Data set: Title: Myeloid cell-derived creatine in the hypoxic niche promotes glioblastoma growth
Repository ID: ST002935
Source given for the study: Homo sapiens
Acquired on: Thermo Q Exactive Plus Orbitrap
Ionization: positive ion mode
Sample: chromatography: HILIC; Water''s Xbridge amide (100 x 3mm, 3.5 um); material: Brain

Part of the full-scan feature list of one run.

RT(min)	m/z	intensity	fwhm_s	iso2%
6.29	151.1229	6.4e5	10	-
6.29	146.1651	6.0e5	47	-
6.29	283.2015	5.3e5	14	-
6.29	100.0756	4.2e5	16	-
6.29	198.1238	3.2e5	16	-
6.29	119.0896	2.1e5	41	-
6.29	232.1443	1.7e5	10	-
6.29	267.1702	1.5e5	43	-
6.29	265.1770	9.5e4	20	-
6.29	250.1471	8.6e4	14	-
6.29	395.1951	6.8e4	14	-
6.29	177.1426	5.9e4	10	-
6.32	122.0964	6.7e5	12	-
6.32	207.1491	5.4e5	10	-
6.32	267.2066	4.6e5	12	-
6.32	239.1178	3.6e5	8	-
6.32	237.1233	2.3e5	27	-
6.32	233.1284	1.9e5	12	-
6.32	226.1548	1.0e5	18	-
6.32	272.1855	9.6e4	20	-
6.32	99.0441	7.2e4	21	-
6.32	147.0763	6.7e4	10	-
6.35	185.1284	1.3e6	16	-
6.35	188.1280	1.1e6	31	-
6.35	316.1610	9.6e5	14	-
6.35	133.0971	8.8e5	18	-
6.35	317.1855	8.2e5	8	-
6.35	220.1327	6.8e5	20	-
6.35	243.1702	5.6e5	10	-
6.35	144.0807	4.2e5	6	-
6.35	161.1073	3.6e5	8	-
6.35	160.1331	3.5e5	20	-
6.35	310.2220	3.3e5	14	-
6.35	199.1440	3.0e5	8	-
6.35	126.0662	2.3e5	16	-
6.35	257.1131	2.0e5	16	-
6.35	206.1286	1.9e5	8	-
6.35	195.0989	1.8e5	8	-
6.35	252.1706	1.8e5	29	-
6.35	197.1033	1.7e5	31	-
